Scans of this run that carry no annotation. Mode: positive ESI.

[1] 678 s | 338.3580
- mz[69.070]=19
- mz[81.070]=22
- mz[83.086]=47
- mz[95.086]=27
- mz[97.102]=51
- mz[109.101]=30
- mz[111.117]=45
- mz[114.091]=21
- mz[121.102]=20
- mz[123.118]=18
- mz[128.108]=23
- mz[135.117]=34
- mz[142.124]=17
- mz[149.134]=27
- mz[156.140]=15
- mz[163.149]=22
- mz[170.155]=16
- mz[256.263]=65
- mz[303.304]=80
- mz[304.310]=19
- mz[321.315]=100
- mz[322.318]=20

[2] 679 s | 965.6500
- mz[221.084]=63
- mz[281.052]=100
- mz[282.052]=77
- mz[283.049]=38
- mz[341.018]=40
- mz[355.072]=71
- mz[356.072]=41
- mz[357.069]=43
- mz[429.087]=84
- mz[430.092]=50
- mz[431.085]=83
- mz[505.103]=37
- mz[881.613]=34

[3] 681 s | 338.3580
- mz[69.070]=17
- mz[81.069]=21
- mz[83.086]=38
- mz[95.086]=25
- mz[97.102]=41
- mz[100.076]=15
- mz[109.101]=20
- mz[111.117]=36
- mz[114.093]=18
- mz[123.117]=18
- mz[128.107]=19
- mz[135.116]=24
- mz[149.133]=21
- mz[163.150]=16
- mz[240.233]=15
- mz[256.263]=100
- mz[257.266]=16
- mz[281.052]=19
- mz[298.310]=15
- mz[303.305]=68
- mz[321.316]=77
- mz[322.320]=22

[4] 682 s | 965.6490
- mz[221.085]=58
- mz[281.051]=100
- mz[282.050]=40
- mz[283.049]=40
- mz[341.019]=32
- mz[355.071]=70
- mz[356.072]=40
- mz[357.069]=40
- mz[429.089]=66
- mz[430.090]=39
- mz[431.088]=50
- mz[504.109]=26

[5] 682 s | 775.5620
- mz[184.072]=52
- mz[519.294]=100

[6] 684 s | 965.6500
- mz[221.085]=54
- mz[281.050]=100
- mz[282.053]=53
- mz[283.050]=40
- mz[341.020]=37
- mz[355.071]=69
- mz[356.069]=42
- mz[357.068]=44
- mz[429.088]=51
- mz[430.089]=60
- mz[431.084]=56

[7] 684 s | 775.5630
- mz[497.306]=77
- mz[519.293]=100

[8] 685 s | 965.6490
- mz[221.085]=52
- mz[281.051]=100
- mz[282.052]=59
- mz[283.050]=46
- mz[355.070]=68
- mz[356.070]=50
- mz[429.088]=59
- mz[430.090]=59
- mz[431.086]=56

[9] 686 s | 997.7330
- mz[281.052]=25
- mz[355.071]=57
- mz[371.100]=100
- mz[372.103]=35
- mz[429.090]=45
- mz[445.119]=41

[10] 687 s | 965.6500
- mz[281.051]=100
- mz[282.051]=42
- mz[355.071]=55
- mz[429.090]=46
- mz[430.090]=42
- mz[431.088]=46

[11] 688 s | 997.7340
- mz[371.102]=100

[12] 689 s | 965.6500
- mz[221.085]=55
- mz[281.052]=100
- mz[355.071]=74
- mz[429.090]=60
- mz[431.088]=64

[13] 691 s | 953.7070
- mz[953.504]=1
- mz[953.577]=1
- mz[953.674]=100
- mz[953.772]=2

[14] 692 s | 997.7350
- mz[281.050]=28
- mz[297.083]=18
- mz[355.070]=75
- mz[356.068]=23
- mz[371.102]=100
- mz[372.102]=30
- mz[429.089]=53
- mz[430.087]=21
- mz[445.120]=66
- mz[446.120]=21
- mz[503.110]=17
- mz[911.659]=18

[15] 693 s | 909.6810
- mz[909.542]=1
- mz[909.648]=100
- mz[909.745]=2

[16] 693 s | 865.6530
- mz[865.520]=1
- mz[865.621]=100
- mz[865.718]=2
- mz[866.019]=1

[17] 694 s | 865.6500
- mz[864.504]=1
- mz[865.507]=7
- mz[865.621]=100
- mz[865.708]=3

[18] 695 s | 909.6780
- mz[184.072]=20
- mz[286.988]=22
- mz[310.087]=18
- mz[555.214]=24
- mz[597.488]=18
- mz[631.235]=76
- mz[632.237]=31
- mz[633.221]=17
- mz[775.534]=25
- mz[863.419]=31
- mz[871.456]=100
- mz[891.459]=25
- mz[893.403]=24

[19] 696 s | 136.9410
- mz[80.974]=19
- mz[98.961]=34
- mz[98.985]=100

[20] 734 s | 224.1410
- mz[60.081]=4
- mz[79.054]=5
- mz[91.056]=3
- mz[93.071]=28
- mz[97.968]=12
- mz[101.952]=4
- mz[118.924]=2
- mz[119.049]=3
- mz[121.065]=27
- mz[137.965]=5
- mz[140.954]=2
- mz[141.959]=6
- mz[153.914]=7
- mz[165.056]=100
- mz[165.913]=3
- mz[166.057]=11
- mz[167.909]=13
- mz[168.944]=5
- mz[169.906]=4
- mz[182.965]=3
- mz[185.923]=2

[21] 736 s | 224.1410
- mz[58.065]=2
- mz[60.081]=3
- mz[79.054]=6
- mz[91.056]=3
- mz[93.070]=26
- mz[97.968]=7
- mz[101.949]=4
- mz[121.064]=27
- mz[122.070]=5
- mz[137.965]=2
- mz[141.959]=5
- mz[153.913]=2
- mz[165.055]=100
- mz[165.911]=4
- mz[166.059]=9
- mz[167.910]=9
- mz[168.947]=4
- mz[169.907]=3
- mz[185.903]=3
- mz[190.932]=2

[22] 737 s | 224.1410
- mz[58.065]=4
- mz[60.082]=5
- mz[79.055]=8
- mz[91.053]=3
- mz[93.070]=34
- mz[94.075]=3
- mz[97.969]=9
- mz[101.949]=4
- mz[119.049]=5
- mz[121.065]=29
- mz[122.069]=4
- mz[141.934]=2
- mz[141.959]=7
- mz[153.914]=5
- mz[165.055]=100
- mz[165.912]=8
- mz[166.061]=10
- mz[167.914]=12
- mz[168.946]=5
- mz[169.904]=2
- mz[182.963]=4

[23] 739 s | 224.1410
- mz[58.066]=3
- mz[60.082]=2
- mz[79.054]=10
- mz[91.054]=7
- mz[93.071]=33
- mz[94.074]=2
- mz[97.968]=8
- mz[119.050]=5
- mz[120.052]=2
- mz[121.065]=34
- mz[122.069]=3
- mz[136.935]=2
- mz[141.935]=3
- mz[141.958]=5
- mz[153.916]=2
- mz[165.055]=100
- mz[165.912]=5
- mz[166.059]=15
- mz[167.913]=8
- mz[168.953]=2
- mz[182.962]=2
- mz[185.899]=3

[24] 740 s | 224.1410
- mz[58.065]=4
- mz[79.055]=7
- mz[91.055]=4
- mz[93.070]=37
- mz[97.970]=8
- mz[101.951]=3
- mz[113.965]=3
- mz[119.051]=3
- mz[121.066]=28
- mz[122.068]=3
- mz[136.939]=2
- mz[140.951]=3
- mz[141.959]=7
- mz[145.930]=2
- mz[153.914]=3
- mz[165.055]=100
- mz[165.914]=4
- mz[166.058]=10
- mz[167.913]=11
- mz[168.945]=4
- mz[169.904]=4
- mz[182.959]=3

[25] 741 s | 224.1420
- mz[58.066]=3
- mz[79.055]=6
- mz[79.060]=2
- mz[91.056]=3
- mz[93.071]=26
- mz[97.970]=10
- mz[101.948]=2
- mz[119.049]=2
- mz[121.065]=24
- mz[122.069]=3
- mz[141.959]=7
- mz[149.902]=2
- mz[153.919]=2
- mz[165.055]=100
- mz[165.912]=3
- mz[166.058]=11
- mz[167.913]=8
- mz[168.949]=3
- mz[169.907]=3
- mz[185.900]=2

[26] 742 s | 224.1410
- mz[58.065]=3
- mz[79.055]=6
- mz[91.054]=3
- mz[93.070]=33
- mz[97.970]=11
- mz[101.949]=4
- mz[113.964]=2
- mz[119.053]=3
- mz[121.066]=30
- mz[122.070]=2
- mz[138.973]=3
- mz[141.959]=3
- mz[165.055]=100
- mz[165.913]=5
- mz[166.059]=6
- mz[167.913]=12
- mz[168.944]=4

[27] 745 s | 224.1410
- mz[79.053]=4
- mz[91.050]=3
- mz[93.070]=37
- mz[97.969]=7
- mz[101.947]=6
- mz[113.964]=2
- mz[119.039]=2
- mz[119.050]=3
- mz[121.065]=30
- mz[122.068]=3
- mz[137.963]=2
- mz[138.974]=4
- mz[141.961]=6
- mz[145.930]=5
- mz[153.912]=3
- mz[165.055]=100
- mz[165.911]=2
- mz[166.058]=11
- mz[167.910]=13
- mz[168.949]=3
- mz[169.904]=3
- mz[182.959]=3

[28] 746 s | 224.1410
- mz[58.066]=4
- mz[60.080]=3
- mz[79.055]=9
- mz[91.053]=3
- mz[93.070]=37
- mz[97.970]=7
- mz[113.964]=3
- mz[119.051]=3
- mz[121.065]=28
- mz[122.069]=3
- mz[137.963]=3
- mz[138.972]=3
- mz[141.958]=8
- mz[153.914]=3
- mz[165.055]=100
- mz[165.909]=3
- mz[166.059]=12
- mz[167.912]=13
- mz[168.945]=4
- mz[182.964]=2
- mz[185.900]=5
- mz[185.921]=3

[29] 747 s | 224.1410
- mz[58.063]=3
- mz[60.081]=3
- mz[79.055]=5
- mz[93.070]=34
- mz[94.071]=3
- mz[97.969]=11
- mz[101.952]=4
- mz[119.049]=4
- mz[121.065]=30
- mz[141.935]=2
- mz[141.959]=5
- mz[143.958]=2
- mz[149.903]=2
- mz[153.912]=3
- mz[165.055]=100
- mz[165.910]=6
- mz[166.059]=10
- mz[167.902]=4
- mz[167.914]=6
- mz[168.954]=2
- mz[169.915]=2
- mz[185.899]=4

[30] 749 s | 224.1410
- mz[60.081]=2
- mz[79.053]=6
- mz[93.071]=25
- mz[94.075]=2
- mz[97.970]=7
- mz[101.951]=7
- mz[119.049]=6
- mz[121.066]=28
- mz[137.964]=4
- mz[138.973]=2
- mz[141.934]=2
- mz[141.959]=5
- mz[145.933]=2
- mz[149.904]=3
- mz[165.055]=100
- mz[165.915]=4
- mz[166.058]=11
- mz[167.910]=7
- mz[168.948]=4
- mz[185.901]=3

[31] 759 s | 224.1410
- mz[58.065]=5
- mz[60.080]=3
- mz[79.055]=7
- mz[91.055]=3
- mz[93.070]=28
- mz[97.970]=14
- mz[101.951]=6
- mz[119.049]=5
- mz[121.065]=27
- mz[122.066]=4
- mz[137.966]=3
- mz[138.974]=4
- mz[140.952]=3
- mz[141.959]=8
- mz[153.914]=5
- mz[165.056]=100
- mz[165.913]=4
- mz[166.057]=8
- mz[167.911]=6
- mz[168.950]=4
- mz[182.962]=5
- mz[185.901]=3

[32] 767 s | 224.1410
- mz[60.079]=3
- mz[79.055]=7
- mz[91.054]=4
- mz[93.070]=23
- mz[94.076]=2
- mz[97.970]=16
- mz[101.952]=6
- mz[113.964]=3
- mz[119.052]=3
- mz[121.065]=26
- mz[122.069]=4
- mz[137.966]=3
- mz[141.956]=3
- mz[141.966]=3
- mz[149.905]=3
- mz[165.056]=100
- mz[165.909]=3
- mz[166.059]=7
- mz[167.912]=10
- mz[168.949]=3
- mz[169.909]=3
- mz[184.962]=3

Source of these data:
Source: Camellia sinensis
Study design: Interlaboratory comparison of untargeted mass spectrometry data on green tea samples. Tea samples were each analysed in triplicate to assess sources of variability between labs and instruments.
This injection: material: green tea
Data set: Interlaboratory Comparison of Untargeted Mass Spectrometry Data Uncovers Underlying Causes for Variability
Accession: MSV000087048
